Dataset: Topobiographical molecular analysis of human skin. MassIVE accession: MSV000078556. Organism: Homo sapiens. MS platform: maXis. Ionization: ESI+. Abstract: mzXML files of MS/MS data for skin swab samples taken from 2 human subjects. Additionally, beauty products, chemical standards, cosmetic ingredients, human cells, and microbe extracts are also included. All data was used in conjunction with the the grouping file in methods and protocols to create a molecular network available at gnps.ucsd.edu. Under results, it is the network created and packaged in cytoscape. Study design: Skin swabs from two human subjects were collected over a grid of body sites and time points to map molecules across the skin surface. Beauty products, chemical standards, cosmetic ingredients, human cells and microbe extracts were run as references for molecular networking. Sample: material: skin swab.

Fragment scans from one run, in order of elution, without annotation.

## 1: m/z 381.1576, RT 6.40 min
peak_mz,Abundance
96.9968,36
105.0314,141
131.0874,33
147.0328,33
147.1147,33
156.0481,41
165.0685,39
166.1302,31
167.0060,47
177.0911,51
201.1110,74
203.0181,66
206.0862,33
209.1198,37
229.0939,31
247.1016,31
257.0676,84
257.1080,43
258.0684,31
273.1665,66
275.0796,180
279.2360,36
281.2162,34
283.0763,34
287.2562,31
317.1285,36
361.7444,36
363.3144,59
367.2824,41
369.1900,33
372.2486,37
375.1657,39
379.1037,49
379.1484,999
379.2403,31
381.1558,770

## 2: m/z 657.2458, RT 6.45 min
peak_mz,Abundance
93.0684,12
105.0329,158
106.0338,13
109.0988,12
111.0456,21
121.1056,9
123.0431,20
124.0440,13
133.0849,13
151.0717,9
177.0898,173
178.0955,22
179.0967,13
191.0982,12
199.1105,11
242.9316,11
259.1428,9
281.0545,28
285.2079,15
309.2077,12
365.1334,12
377.1950,14
453.3254,20
459.2452,9
622.3993,10
625.4282,11
637.4007,11
638.4058,12
639.4059,13
641.4250,10
641.4787,20
642.4906,13
653.4047,12
655.3832,9
655.4274,12
657.2421,999

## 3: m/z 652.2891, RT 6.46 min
peak_mz,Abundance
105.0330,217
106.0333,43
111.1182,28
119.0837,30
123.0443,37
125.0958,28
142.1347,27
143.0439,28
146.0918,29
155.0984,36
171.1143,31
177.0890,999
178.0918,76
179.0854,39
199.1250,27
211.1488,29
221.1328,28
298.1609,33
310.1924,31
311.1981,28
337.1027,332
338.1059,51
377.1940,318
378.1984,90
399.2344,29
437.1785,31
492.7656,31
495.3198,42
513.2335,42
619.3869,31
635.2673,31
635.3951,43
637.4089,45
649.4236,42
649.4396,55
650.4346,30

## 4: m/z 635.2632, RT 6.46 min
peak_mz,Abundance
105.0340,360
106.0346,172
121.0669,114
123.0478,110
123.0805,149
125.0936,106
167.1081,118
176.1373,94
177.0895,999
189.0384,118
195.1139,94
209.0480,106
221.1387,110
235.0483,98
239.0623,102
249.1436,94
302.1565,98
315.1986,98
319.2143,94
321.2633,137
323.1154,106
323.1784,102
337.1001,392
364.7760,98
365.1340,133
377.1950,376
403.0371,114
427.3040,98
435.3159,118
454.2441,98
460.2342,110
617.4296,172
620.4050,98
633.2571,125
633.3514,114
633.4176,255

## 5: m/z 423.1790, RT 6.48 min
peak_mz,Abundance
91.0502,22
98.9726,21
105.0323,39
109.1029,22
111.0427,21
129.0626,21
139.0981,23
143.0676,20
155.0439,22
155.0683,45
177.0890,97
177.1598,21
183.1017,21
186.0814,22
213.0863,21
221.1297,22
241.1468,23
243.1516,25
249.1905,24
263.2293,22
277.2329,21
279.2226,22
282.1471,21
301.1393,39
301.1945,28
325.2523,22
335.1909,26
339.2032,19
385.1276,21
405.2863,20
407.3178,21
415.2578,21
420.2780,101
420.3456,21
421.2860,48
423.1762,999

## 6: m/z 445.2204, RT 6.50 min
peak_mz,Abundance
97.1005,51
111.0469,51
111.1202,51
125.0557,54
133.0844,128
142.0729,51
152.1119,47
175.0991,51
175.1543,51
177.0883,58
183.9935,58
187.1296,49
195.1665,61
211.1313,54
214.1260,56
221.8605,51
229.1901,63
241.0634,54
261.2243,49
263.1360,49
265.1604,49
294.1644,54
296.2002,49
301.2411,51
317.1816,70
334.0889,56
340.2108,103
352.1810,54
357.2096,51
386.1660,82
389.3018,77
424.1859,51
440.3181,54
443.2909,56
443.3345,301
445.2193,999

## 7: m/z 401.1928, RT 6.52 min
peak_mz,Abundance
105.0686,17
117.0680,21
125.0201,20
126.1229,20
131.0851,23
133.0830,32
141.0912,22
144.9931,23
145.0673,20
167.1439,17
171.1309,23
177.0882,87
187.0209,22
199.0597,18
201.0766,23
201.1217,24
215.0110,22
219.1356,17
221.1385,24
262.2274,17
267.1861,17
272.1486,21
272.2371,21
273.1662,18
280.2301,17
281.1142,21
298.1504,21
325.1626,22
325.2200,18
366.6501,21
367.2137,24
385.3968,20
390.2007,25
398.2455,22
399.3060,212
401.1929,999

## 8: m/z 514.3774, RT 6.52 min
peak_mz,Abundance
117.0895,105
122.0657,82
127.1095,82
151.1400,98
172.1337,79
176.8080,82
177.0883,111
199.1248,79
229.1119,118
245.1366,134
268.7287,82
337.1594,85
342.7717,88
364.1532,79
372.1219,92
386.1526,85
395.9477,88
406.7493,134
414.7546,157
417.2331,141
471.1699,85
490.8164,82
495.3234,95
495.3808,131
497.3474,141
504.8500,128
505.8596,999
506.3588,308
508.3391,672
508.8465,95
511.4126,95
512.0197,85
512.4133,131
512.8163,82
514.3757,937

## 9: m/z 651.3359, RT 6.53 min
peak_mz,Abundance
102.0681,18
104.1028,20
129.0522,23
133.0879,30
144.0777,36
146.0292,19
163.0751,24
199.1257,32
201.1273,20
210.1186,22
221.1371,24
227.1290,20
254.1383,32
264.0205,20
279.2060,19
320.6861,24
337.1037,174
338.1089,25
365.1290,25
383.1634,23
437.2053,19
521.7468,19
545.2897,20
549.3036,39
549.8226,23
630.3620,26
631.3558,23
631.4203,23
640.4166,42
641.4174,20
648.3873,32
648.8223,20
648.9343,152
649.3646,29
649.4361,82
651.3334,999

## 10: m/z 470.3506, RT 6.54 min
peak_mz,Abundance
133.0853,140
211.1227,87
221.1326,76
239.1595,79
276.1548,76
298.1597,95
315.1631,112
362.2185,230
371.2411,123
373.2094,174
449.3181,95
451.3673,76
452.3551,135
453.3103,98
453.8426,79
457.2743,76
461.8337,974
462.3347,679
462.8378,160
462.9890,123
464.3116,463
464.8181,180
465.3209,115
468.2941,239
468.3867,135
468.7994,107
470.3487,999

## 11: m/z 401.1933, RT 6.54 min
peak_mz,Abundance
97.1045,61
109.0655,55
116.0570,48
124.0196,50
125.1313,83
129.0535,50
133.0811,63
141.1266,58
143.0129,58
149.0555,53
168.1060,66
177.0892,114
178.0952,55
181.1728,48
201.1133,68
201.1358,50
209.1082,55
209.1427,55
210.0840,63
219.2092,55
220.1663,48
225.1896,48
252.1620,50
271.0837,48
285.1607,53
286.1923,48
321.2809,50
335.3038,50
340.0752,50
347.6921,55
364.6884,50
366.1820,61
399.1519,50
399.2485,88
399.3065,999
401.1942,739

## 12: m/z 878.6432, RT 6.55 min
peak_mz,Abundance
95.0893,26
97.0633,32
117.0680,27
131.0721,27
133.0856,35
162.0985,29
185.0197,25
219.1710,29
239.0796,29
245.1397,34
247.1766,25
263.2296,25
265.1653,27
271.2638,28
281.1928,27
284.0639,27
287.2965,26
329.2047,25
336.1672,25
365.1404,25
388.3297,25
411.2284,25
458.2569,25
463.2885,27
497.2816,27
498.1864,28
551.2857,25
567.2761,31
580.8135,29
592.3699,26
670.4104,26
859.5425,26
861.6128,88
862.6194,49
875.5016,40
878.6407,999

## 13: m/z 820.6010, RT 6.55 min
peak_mz,Abundance
109.1008,18
120.0881,18
133.0829,58
134.0771,17
135.0781,21
135.1035,16
177.1039,27
184.0726,21
219.1205,16
221.1385,18
233.1105,19
282.9792,17
309.1922,18
321.1455,18
341.2090,17
344.0943,17
353.2038,19
354.1875,17
417.2900,21
459.2491,20
484.2406,19
491.3143,17
521.7150,17
529.2485,19
680.4342,17
751.5111,18
789.9574,17
803.5758,73
804.5656,63
805.5602,31
817.3951,20
817.4686,19
817.5921,42
818.4918,17
818.5931,51
820.5984,999

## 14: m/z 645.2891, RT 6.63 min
peak_mz,Abundance
95.0505,61
97.0653,59
109.1049,70
133.0831,79
134.0886,59
135.0757,56
175.0988,56
177.0874,77
177.1107,142
181.0845,72
183.2096,61
221.1328,110
232.1280,92
257.2458,83
258.2472,61
265.1637,187
315.2857,101
353.2051,77
376.7036,61
387.3038,68
393.3345,59
415.2617,81
439.7676,59
459.2618,70
460.2727,70
538.3038,63
546.8383,138
554.4317,77
611.4174,70
627.4583,63
628.4695,74
637.9443,160
638.4376,79
641.4824,99
642.4846,151
645.2872,999

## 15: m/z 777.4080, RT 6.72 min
peak_mz,Abundance
101.0582,36
105.0323,222
111.0422,88
117.0897,11
121.0606,13
123.0420,30
129.0556,34
133.0841,27
149.0940,12
165.0884,17
166.0971,14
175.0740,14
177.0902,273
178.0929,24
183.1027,20
183.2088,12
188.1075,12
201.1118,45
221.0810,19
221.1379,12
247.1299,12
255.1568,21
315.2860,22
356.2675,14
359.3276,17
377.1941,225
378.1967,54
384.2414,12
417.1884,12
418.1966,11
455.2686,12
577.2973,12
773.5624,29
774.5618,19
775.4432,13
777.4058,999

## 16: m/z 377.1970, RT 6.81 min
peak_mz,Abundance
105.0329,140
106.0355,12
107.0697,5
111.0435,33
123.0424,13
129.0535,19
133.0846,34
151.0932,12
160.0835,5
177.0901,327
178.0935,34
179.1145,5
183.1008,33
195.1221,92
196.1235,9
201.1119,28
255.1583,34
256.1621,6
341.2671,7
377.1952,999

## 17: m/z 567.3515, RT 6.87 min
peak_mz,Abundance
113.1292,15
131.0670,13
133.0841,113
177.0874,13
177.1113,96
178.1094,15
183.2069,43
201.1087,12
221.1373,82
222.1438,16
227.2343,23
243.1610,10
265.1635,37
271.2601,51
283.1724,26
309.1904,34
315.2881,67
316.2876,11
327.1997,43
328.2051,14
353.2160,16
359.3203,17
371.2246,304
372.2292,30
377.1915,15
403.3274,11
509.4081,17
553.4305,999
554.4309,149
565.2449,13
565.3635,20
567.3470,232

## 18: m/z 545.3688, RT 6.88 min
peak_mz,Abundance
101.0595,116
105.0324,37
111.0433,271
129.0537,193
147.0651,34
155.1051,36
161.0901,31
177.0899,51
201.1115,394
202.1151,83
219.1215,39
227.1252,52
228.1260,55
241.1767,47
245.1424,30
255.1947,48
273.1682,885
274.1704,98
311.1467,36
313.2358,999
314.2393,100
327.2483,76
329.1578,99
330.1648,30
331.2431,130
401.2135,859
402.2165,89
419.2298,81
441.2817,42
459.2935,64
473.3144,46
513.3409,442
514.3485,91
531.3499,364
532.3561,86
543.1833,35

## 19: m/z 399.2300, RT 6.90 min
peak_mz,Abundance
105.0324,391
106.0360,22
123.0432,47
177.0894,999
178.0932,152
179.0959,28
197.1285,28
201.1017,25
213.0787,16
242.1915,18
255.1702,18
281.2495,17
292.2173,19
396.2812,22
397.2841,23

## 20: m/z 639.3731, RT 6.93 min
peak_mz,Abundance
111.0805,44
123.0430,44
130.0221,76
133.0859,78
144.0396,46
146.1098,42
177.0884,57
177.1086,60
219.1112,48
222.1351,55
242.1513,44
245.1834,42
253.1911,42
266.1602,48
278.1374,42
285.1541,46
311.2592,53
357.1872,46
389.2942,46
399.2501,48
408.2364,60
417.3076,53
435.3162,71
449.2999,55
451.2785,46
468.7092,50
479.2987,81
493.3570,46
621.4390,57
625.8856,44
629.3671,46
636.4042,53
637.2389,124
637.4012,74
637.4596,51
639.3724,999

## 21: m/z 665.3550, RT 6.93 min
peak_mz,Abundance
105.0327,168
111.0449,65
119.0815,38
143.1058,999
144.1084,153
146.0980,37
168.1041,34
177.0894,389
184.0718,37
201.1085,105
221.1386,54
228.1410,55
254.0916,34
273.1653,68
274.1695,38
275.1989,37
308.2065,35
325.1974,75
343.2108,124
344.2105,62
365.1325,106
366.1348,46
377.1958,376
378.1955,69
383.1988,35
395.2993,39
401.2113,144
402.2144,42
421.2057,77
437.3297,43
471.2545,39
504.4453,35
543.3106,37
544.3248,39
662.5167,46
663.4635,759

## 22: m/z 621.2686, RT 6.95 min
peak_mz,Abundance
105.0314,227
129.0468,24
159.0777,24
163.0730,477
165.0915,24
177.0903,71
177.1678,24
183.1034,23
183.1289,23
184.1177,24
221.1144,114
227.2050,27
263.0684,24
277.1369,27
291.1559,24
339.2435,24
343.2136,38
352.1497,24
369.1353,80
370.1265,24
376.6652,26
377.1901,28
378.1970,55
417.3055,47
421.1951,40
423.2693,28
427.1720,74
431.2288,24
435.3242,59
437.3322,35
445.3627,31
539.2619,24
601.3119,38
601.3771,36
619.4372,525
621.2650,999

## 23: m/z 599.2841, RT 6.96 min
peak_mz,Abundance
105.0322,46
111.0407,21
121.0683,8
123.0461,17
129.0536,7
133.0825,12
149.0599,9
155.0736,8
157.0930,8
165.0896,8
177.0881,58
178.0910,18
201.1077,8
207.1293,9
255.2335,18
256.1579,11
265.1613,12
271.2627,11
277.1469,8
299.2603,14
308.1247,12
323.1010,8
328.1992,8
361.2076,8
377.1945,54
378.1923,11
379.1961,12
395.2834,11
402.2192,8
415.2535,19
472.2712,8
505.2430,13
507.3116,8
596.3377,9
597.4495,23
599.2814,999

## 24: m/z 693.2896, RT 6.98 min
peak_mz,Abundance
105.0326,99
106.0368,29
113.0589,17
139.1099,24
145.0147,23
146.0882,17
149.0576,202
150.0586,35
151.0666,16
155.0697,28
159.1154,18
177.0896,109
178.0918,34
184.0687,55
229.1407,18
251.0489,27
259.1627,18
295.6858,18
315.1270,20
325.2022,22
349.2101,20
351.1628,41
362.7851,17
365.1336,26
365.2310,34
371.7846,18
395.2716,18
399.2409,22
421.2053,20
465.3536,26
590.4072,18
688.9714,43
690.3028,22
691.3133,28
691.4755,24
693.2870,999

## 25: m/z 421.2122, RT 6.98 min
peak_mz,Abundance
105.0328,110
123.0418,15
126.0962,9
129.0739,10
133.0833,17
137.0400,10
149.0228,17
175.1150,9
177.0885,87
177.1149,9
178.0948,20
181.0685,10
185.1361,9
191.0473,9
199.1361,10
211.1487,10
211.2036,9
239.1473,57
242.1111,10
245.2207,9
249.1875,10
263.2426,15
274.1728,10
281.0526,99
282.0532,14
283.0529,9
307.0698,10
307.2335,10
308.1263,10
321.1314,11
323.1054,10
365.2583,9
375.2873,18
402.2191,11
418.1951,17
421.2103,999

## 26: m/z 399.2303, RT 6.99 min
peak_mz,Abundance
105.0321,279
106.0345,20
111.0418,11
119.0858,12
123.0427,25
161.1229,11
165.7922,13
177.0196,12
177.0898,999
178.0929,126
188.1456,12
197.1240,10
263.1394,13
263.2458,10
273.0152,11
307.2579,10
316.1700,10
357.1647,12
363.7513,10
379.2704,10
396.2815,20

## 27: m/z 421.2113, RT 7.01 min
peak_mz,Abundance
91.0540,33
105.0314,69
114.0334,35
114.0589,30
123.0438,40
133.0837,59
149.0286,32
151.0927,39
152.0581,30
169.0851,80
171.1389,30
177.0911,103
179.1821,29
183.2094,32
195.1165,33
200.1447,29
209.0451,33
220.0432,35
221.1328,29
239.1482,154
240.1547,63
261.1804,33
275.1845,36
281.0533,70
282.0520,45
283.0664,30
294.1749,29
308.1508,32
340.1855,29
360.2827,29
363.2966,42
383.0744,29
399.2423,35
402.2178,46
419.3395,53
421.2109,999

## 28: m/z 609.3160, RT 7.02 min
peak_mz,Abundance
101.0584,29
105.0319,316
111.0423,57
133.1075,26
163.0739,999
164.0776,156
171.1176,25
177.0889,39
178.1033,27
187.1489,25
196.9999,28
207.7823,29
221.1149,192
222.1144,42
249.2347,26
251.1498,34
254.1488,28
267.1549,49
272.1882,26
273.1686,45
275.7191,27
306.2378,42
309.2337,28
330.2351,29
361.7182,27
372.2948,27
385.2216,27
420.3297,31
424.2805,26
433.3005,26
505.2953,27
531.3842,83
532.3868,44
598.9306,28
603.4056,47
609.3141,373

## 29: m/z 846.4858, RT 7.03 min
peak_mz,Abundance
99.0380,129
105.0349,124
108.0816,139
111.0413,309
129.0527,227
135.0828,237
196.9902,124
202.1121,129
210.1187,118
215.1301,345
227.1228,149
235.1612,144
253.1405,124
269.1650,144
281.2442,505
282.2465,165
295.2330,134
305.1047,118
369.3049,160
377.1905,314
415.2357,155
416.2296,124
475.2834,139
567.4233,124
633.4740,124
637.3163,134
684.2987,129
709.4267,124
828.4701,134
829.4523,443
830.4621,196
832.4678,144
835.3544,134
844.4717,144
844.6019,731
846.4855,999

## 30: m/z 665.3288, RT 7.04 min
peak_mz,Abundance
111.0426,233
129.0535,140
177.0899,298
201.1100,701
228.1349,136
255.1563,128
257.0660,119
273.1665,409
274.1721,132
325.2000,110
328.1886,214
345.2250,121
365.1331,275
366.1391,93
377.1917,249
401.2169,458
402.2172,121
428.7449,93
439.1631,130
448.7402,203
457.1693,275
473.2786,104
537.3109,97
548.2891,210
548.7866,186
549.2609,205
601.3219,115
646.3669,99
648.3414,130
654.8584,164
655.3636,113
657.2780,102
657.3461,208
657.8460,145
663.3853,194
665.3285,999
